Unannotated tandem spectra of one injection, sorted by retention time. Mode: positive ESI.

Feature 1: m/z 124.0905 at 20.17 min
m=79.054 i=4
m=83.060 i=7
m=106.065 i=5
m=122.097 i=37
m=124.087 i=100

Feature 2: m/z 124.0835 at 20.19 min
m=83.061 i=4
m=106.065 i=3
m=122.096 i=34
m=124.087 i=100

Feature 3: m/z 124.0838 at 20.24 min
m=83.061 i=5
m=122.097 i=39
m=124.087 i=100

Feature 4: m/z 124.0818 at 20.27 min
m=83.061 i=17
m=106.065 i=9
m=122.097 i=100

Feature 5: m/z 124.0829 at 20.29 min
m=82.065 i=11
m=83.060 i=20
m=106.065 i=9
m=122.097 i=100

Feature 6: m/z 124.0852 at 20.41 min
m=83.060 i=7
m=122.097 i=26
m=124.087 i=100

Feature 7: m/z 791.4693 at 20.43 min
m=489.245 i=6
m=563.464 i=5
m=791.470 i=100

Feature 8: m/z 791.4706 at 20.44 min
m=91.055 i=3
m=195.005 i=2
m=489.246 i=8
m=543.293 i=3
m=791.471 i=100

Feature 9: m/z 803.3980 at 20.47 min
m=184.073 i=12
m=329.027 i=4
m=555.218 i=4
m=575.189 i=5
m=803.399 i=100

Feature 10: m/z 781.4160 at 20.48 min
m=184.074 i=23
m=325.235 i=10
m=345.204 i=5
m=551.251 i=7
m=555.402 i=100
m=556.406 i=38
m=571.219 i=5
m=781.417 i=16

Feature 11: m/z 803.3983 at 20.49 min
m=86.097 i=2
m=184.074 i=8
m=329.028 i=4
m=555.220 i=3
m=575.190 i=4
m=803.398 i=100

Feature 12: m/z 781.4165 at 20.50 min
m=184.074 i=16
m=325.236 i=8
m=345.202 i=5
m=551.250 i=10
m=555.402 i=100
m=556.405 i=42
m=557.406 i=6
m=781.418 i=21

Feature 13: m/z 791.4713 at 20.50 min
m=489.247 i=8
m=543.293 i=4
m=791.469 i=100

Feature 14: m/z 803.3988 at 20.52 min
m=184.074 i=6
m=198.965 i=2
m=226.952 i=1
m=270.985 i=2
m=329.029 i=4
m=555.221 i=2
m=575.190 i=2
m=803.399 i=100

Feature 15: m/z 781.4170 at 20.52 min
m=184.073 i=11
m=325.235 i=6
m=345.204 i=6
m=551.250 i=7
m=555.402 i=100
m=556.406 i=36
m=557.408 i=8
m=571.219 i=6
m=781.417 i=19

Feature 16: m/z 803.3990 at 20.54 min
m=184.073 i=5
m=270.987 i=3
m=329.027 i=3
m=555.220 i=2
m=575.190 i=3
m=803.398 i=100

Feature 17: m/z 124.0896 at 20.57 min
m=83.061 i=5
m=122.097 i=29
m=124.087 i=100

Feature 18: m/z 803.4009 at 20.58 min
m=184.074 i=10
m=226.952 i=3
m=329.029 i=3
m=575.190 i=4
m=803.398 i=100

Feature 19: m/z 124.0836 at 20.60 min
m=83.060 i=7
m=106.065 i=4
m=122.096 i=35
m=124.087 i=100

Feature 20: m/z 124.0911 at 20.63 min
m=79.054 i=11
m=82.066 i=10
m=83.060 i=30
m=122.097 i=100

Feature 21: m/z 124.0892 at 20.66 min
m=83.061 i=6
m=106.065 i=3
m=122.096 i=36
m=124.087 i=100

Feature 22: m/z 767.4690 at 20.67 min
m=90.977 i=7
m=184.073 i=5
m=226.952 i=20
m=362.925 i=5
m=489.245 i=6
m=767.469 i=100

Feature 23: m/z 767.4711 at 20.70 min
m=90.977 i=7
m=184.074 i=7
m=226.952 i=18
m=362.927 i=6
m=430.913 i=5
m=489.246 i=6
m=767.471 i=100

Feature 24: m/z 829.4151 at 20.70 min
m=226.952 i=5
m=329.026 i=5
m=829.414 i=100

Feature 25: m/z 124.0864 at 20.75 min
m=82.065 i=2
m=83.061 i=6
m=106.064 i=2
m=122.097 i=28
m=124.087 i=100

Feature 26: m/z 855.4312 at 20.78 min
m=329.028 i=7
m=577.207 i=5
m=855.430 i=100

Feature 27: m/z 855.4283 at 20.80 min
m=198.965 i=3
m=226.950 i=3
m=270.986 i=3
m=329.027 i=4
m=577.204 i=5
m=855.429 i=100

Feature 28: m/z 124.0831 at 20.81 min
m=77.039 i=3
m=83.060 i=6
m=122.097 i=38
m=124.087 i=100

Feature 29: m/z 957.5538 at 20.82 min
m=957.553 i=100

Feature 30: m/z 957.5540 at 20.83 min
m=655.327 i=2
m=957.553 i=100

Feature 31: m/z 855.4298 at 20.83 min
m=226.952 i=4
m=329.026 i=4
m=855.429 i=100

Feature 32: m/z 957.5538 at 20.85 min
m=85.028 i=1
m=91.040 i=1
m=97.028 i=2
m=655.329 i=2
m=957.554 i=100

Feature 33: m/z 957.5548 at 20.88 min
m=73.028 i=2
m=85.028 i=2
m=97.028 i=2
m=226.951 i=1
m=655.327 i=2
m=957.554 i=100

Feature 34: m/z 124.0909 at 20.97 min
m=79.055 i=3
m=83.060 i=6
m=122.097 i=41
m=124.087 i=100

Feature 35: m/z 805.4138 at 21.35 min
m=226.953 i=8
m=803.592 i=5
m=805.413 i=100

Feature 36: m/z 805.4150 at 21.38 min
m=226.952 i=4
m=270.987 i=3
m=329.029 i=5
m=555.223 i=3
m=577.206 i=4
m=805.416 i=100

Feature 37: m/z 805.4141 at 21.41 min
m=226.952 i=3
m=329.028 i=4
m=577.203 i=4
m=803.592 i=3
m=805.414 i=100

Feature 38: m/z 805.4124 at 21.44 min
m=329.028 i=5
m=577.208 i=4
m=803.592 i=4
m=805.414 i=100

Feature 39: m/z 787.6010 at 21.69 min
m=90.977 i=5
m=195.003 i=5
m=226.952 i=9
m=785.531 i=10
m=786.034 i=8
m=787.600 i=100

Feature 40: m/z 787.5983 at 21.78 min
m=90.976 i=5
m=226.951 i=5
m=787.599 i=100

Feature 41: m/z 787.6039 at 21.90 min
m=90.977 i=4
m=195.003 i=4
m=226.952 i=6
m=787.600 i=100

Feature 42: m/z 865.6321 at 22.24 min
m=91.054 i=5
m=563.404 i=6
m=865.630 i=100

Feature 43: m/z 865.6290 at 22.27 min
m=91.054 i=5
m=563.405 i=5
m=865.631 i=100

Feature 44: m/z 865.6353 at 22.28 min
m=865.631 i=100
m=866.086 i=5

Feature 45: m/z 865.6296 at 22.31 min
m=563.409 i=7
m=865.632 i=100

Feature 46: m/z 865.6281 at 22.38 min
m=563.404 i=5
m=865.630 i=100

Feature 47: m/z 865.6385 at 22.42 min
m=91.055 i=3
m=563.406 i=4
m=611.407 i=4
m=865.632 i=100

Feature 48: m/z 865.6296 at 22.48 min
m=563.408 i=4
m=611.406 i=5
m=617.455 i=4
m=865.631 i=100

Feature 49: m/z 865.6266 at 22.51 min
m=487.248 i=5
m=593.275 i=5
m=611.405 i=4
m=865.631 i=100

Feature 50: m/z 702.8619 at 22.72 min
m=90.977 i=45
m=158.965 i=5
m=226.952 i=100
m=294.939 i=11
m=362.928 i=25
m=430.914 i=7

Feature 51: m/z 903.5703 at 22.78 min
m=420.231 i=24
m=451.213 i=29
m=465.229 i=36
m=503.244 i=48
m=537.250 i=32
m=538.255 i=23
m=625.265 i=66
m=626.269 i=25
m=885.553 i=35
m=903.563 i=100

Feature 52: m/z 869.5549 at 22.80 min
m=445.237 i=11
m=459.218 i=12
m=459.253 i=13
m=473.232 i=16
m=474.239 i=12
m=487.249 i=54
m=488.252 i=19
m=531.238 i=13
m=591.260 i=20
m=869.557 i=100

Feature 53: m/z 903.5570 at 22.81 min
m=421.238 i=22
m=451.212 i=28
m=465.228 i=37
m=503.244 i=47
m=537.249 i=32
m=538.255 i=21
m=625.266 i=66
m=626.268 i=27
m=885.552 i=34
m=903.563 i=100

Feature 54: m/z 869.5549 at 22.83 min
m=445.237 i=11
m=459.218 i=12
m=459.254 i=11
m=473.232 i=18
m=474.239 i=11
m=487.249 i=52
m=488.252 i=18
m=531.238 i=11
m=591.259 i=18
m=869.557 i=100

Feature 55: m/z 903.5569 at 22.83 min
m=420.231 i=22
m=421.238 i=24
m=451.213 i=31
m=465.228 i=37
m=503.244 i=50
m=537.249 i=30
m=625.265 i=68
m=626.268 i=26
m=885.552 i=34
m=903.562 i=100

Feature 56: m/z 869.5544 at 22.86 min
m=445.238 i=12
m=459.218 i=12
m=459.254 i=12
m=473.233 i=18
m=474.239 i=12
m=487.249 i=53
m=488.253 i=21
m=531.239 i=13
m=591.260 i=20
m=869.557 i=100

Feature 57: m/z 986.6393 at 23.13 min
m=457.238 i=12
m=459.216 i=10
m=503.243 i=18
m=515.241 i=13
m=531.239 i=11
m=591.259 i=100
m=592.262 i=42
m=593.265 i=11
m=869.557 i=22
m=870.560 i=19

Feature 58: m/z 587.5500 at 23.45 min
m=226.951 i=5
m=587.548 i=100

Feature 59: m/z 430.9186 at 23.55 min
m=90.977 i=75
m=158.964 i=99
m=226.952 i=100
m=429.319 i=29

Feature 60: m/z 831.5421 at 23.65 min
m=431.186 i=8
m=433.238 i=10
m=434.241 i=8
m=445.201 i=20
m=446.209 i=8
m=447.215 i=14
m=459.218 i=10
m=460.224 i=22
m=461.232 i=17
m=831.542 i=100

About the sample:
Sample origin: Pseudo-nitzschia multistriata
Acquired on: Bruker Daltonics maXis series
Material: cell pellet endo-metabolites
Medium: artificial sea water
Title: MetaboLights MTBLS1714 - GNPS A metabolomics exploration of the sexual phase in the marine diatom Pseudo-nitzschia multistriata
